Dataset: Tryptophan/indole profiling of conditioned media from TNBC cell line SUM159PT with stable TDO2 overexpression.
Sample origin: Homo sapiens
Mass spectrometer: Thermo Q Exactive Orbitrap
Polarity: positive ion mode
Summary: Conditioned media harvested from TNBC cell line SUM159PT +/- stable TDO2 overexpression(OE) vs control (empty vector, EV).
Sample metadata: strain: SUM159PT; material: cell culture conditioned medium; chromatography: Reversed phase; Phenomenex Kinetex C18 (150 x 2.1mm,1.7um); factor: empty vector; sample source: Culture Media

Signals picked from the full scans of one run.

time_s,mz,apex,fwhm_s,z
229,110.521,3.6e7,4,-
229,98.512,3.5e7,5,-
229,172.956,6.9e6,7,-
229,167.998,5.5e6,8,1
229,68.993,3.0e6,3,-
229,97.514,2.3e6,6,-
229,88.509,2.2e6,4,-
229,116.524,2.2e6,7,1
229,99.014,2.0e6,7,-
229,174.953,1.8e6,7,-
229,109.524,1.7e6,6,1
229,117.028,1.6e6,5,-
229,199.975,1.4e6,4,-
229,111.968,1.2e6,8,-
229,201.975,7.7e5,5,-
229,119.014,7.5e5,6,-
229,241.001,6.5e5,3,-
229,84.081,1.9e6,6,-
229,99.012,6.5e5,5,-
230,97.969,1.1e6,2,-
230,84.057,6.9e5,7,-
230,144.982,2.5e6,11,-
230,77.999,8.1e5,6,-
230,158.986,3.3e6,12,-
230,88.509,1.8e6,3,-
230,110.016,1.8e6,5,-
230,165.983,1.1e6,8,-
230,146.980,1.1e6,9,-
231,94.045,3.8e6,18,-
231,283.910,7.4e5,7,-
232,132.531,2.8e6,3,-
232,199.029,1.2e6,17,1
233,282.910,6.3e6,7,-
233,68.993,1.4e6,2,-
233,91.504,8.1e5,5,-
233,280.915,6.0e5,7,-
234,110.521,1.3e7,3,-
234,81.520,1.3e6,7,-
235,98.512,1.8e7,3,-
235,90.507,1.8e6,4,-
235,97.991,1.1e6,6,-
236,83.060,7.6e7,3,-
236,102.034,1.2e7,1,-
236,132.531,1.6e6,4,-
236,110.016,9.9e5,4,1
236,84.057,5.9e5,9,-
236,90.526,1.6e6,16,-
236,76.039,1.3e6,6,-
236,171.034,8.3e5,20,1
238,83.060,5.7e7,5,-
238,90.507,1.1e6,1,-
238,68.993,7.3e5,4,-
239,88.509,5.9e5,2,-
239,90.507,1.1e6,2,-
240,89.506,7.9e6,2,-
242,102.034,1.2e7,6,-
242,81.520,1.1e6,2,-
242,68.993,7.0e5,1,-
242,89.507,1.2e7,2,-
242,90.506,1.1e6,2,-
242,110.519,9.3e5,7,-
242,88.509,7.3e5,5,-
242,76.039,1.5e6,34,-
242,110.016,6.9e5,4,1
243,83.060,4.8e7,3,1
243,98.512,2.0e7,7,-
243,139.988,3.9e6,9,-
243,143.039,2.4e6,12,1
243,90.526,1.9e6,3,-
243,81.520,1.5e6,2,-
243,111.522,1.4e6,10,-
243,90.507,1.1e6,6,-
243,68.993,7.8e5,5,-
243,130.008,7.7e5,31,-
243,90.526,1.8e6,3,-
244,89.507,1.0e7,2,-
244,170.096,1.1e6,59,-
246,89.507,8.9e6,2,-
246,199.988,6.8e6,14,1
246,112.018,4.3e6,5,-
246,227.982,1.5e6,13,1
246,81.520,1.1e6,3,-
247,169.977,2.3e6,13,1
247,90.526,2.0e6,2,-
247,111.984,1.3e6,6,-
247,84.064,1.2e6,2,-
247,190.993,8.9e5,16,-
248,137.987,5.1e6,13,-
248,102.034,7.9e6,3,-
248,90.526,2.2e6,2,-
248,81.520,9.9e5,9,-
250,154.990,3.5e7,5,-
250,158.961,6.3e6,27,1
250,128.951,3.8e6,14,1
250,171.993,3.7e6,14,-
250,186.956,2.7e6,25,-
250,143.040,2.4e6,11,-
250,111.984,1.6e6,7,1
250,118.086,1.3e6,23,-
250,162.998,9.9e5,20,1
250,115.964,7.0e5,3,-
251,83.060,2.1e7,5,-
253,115.964,6.1e5,4,-
253,98.512,2.1e7,11,-
253,113.964,1.3e7,39,-
253,94.045,1.5e6,14,-
256,154.990,2.2e7,8,-
256,90.526,2.9e6,9,-
256,112.018,2.0e6,9,-
262,98.512,1.7e7,4,-
262,99.512,1.2e6,41,-
264,89.507,2.9e6,3,-
264,90.526,2.4e6,2,-
266,98.512,1.6e7,4,1
266,90.526,2.8e6,5,-
268,83.060,4.7e6,1,-
268,131.974,2.2e6,30,1
271,83.060,4.7e6,2,-
273,98.512,1.2e7,6,-
273,83.060,4.4e6,3,-
273,89.507,1.2e6,2,-
273,110.020,8.5e6,2,-
273,141.959,4.1e6,35,-
273,90.526,2.5e6,8,-
275,110.020,7.0e6,2,-
275,83.060,4.1e6,3,-
275,89.507,9.9e5,8,-
278,83.060,3.5e6,3,-
278,90.526,2.1e6,6,-
280,98.512,8.2e6,5,-
281,83.060,3.8e6,7,-
283,98.512,7.0e6,7,-
285,83.060,2.8e6,5,-
285,110.020,3.2e6,5,-
285,90.526,2.1e6,3,-
289,98.512,5.8e6,2,-
289,83.060,3.2e6,4,-
289,76.039,1.4e6,17,-
290,110.020,3.3e6,4,-
291,90.526,2.2e6,4,-
292,76.039,1.3e6,7,-
292,83.060,2.3e6,2,-
298,76.039,1.3e6,2,-
299,83.060,2.5e6,2,-
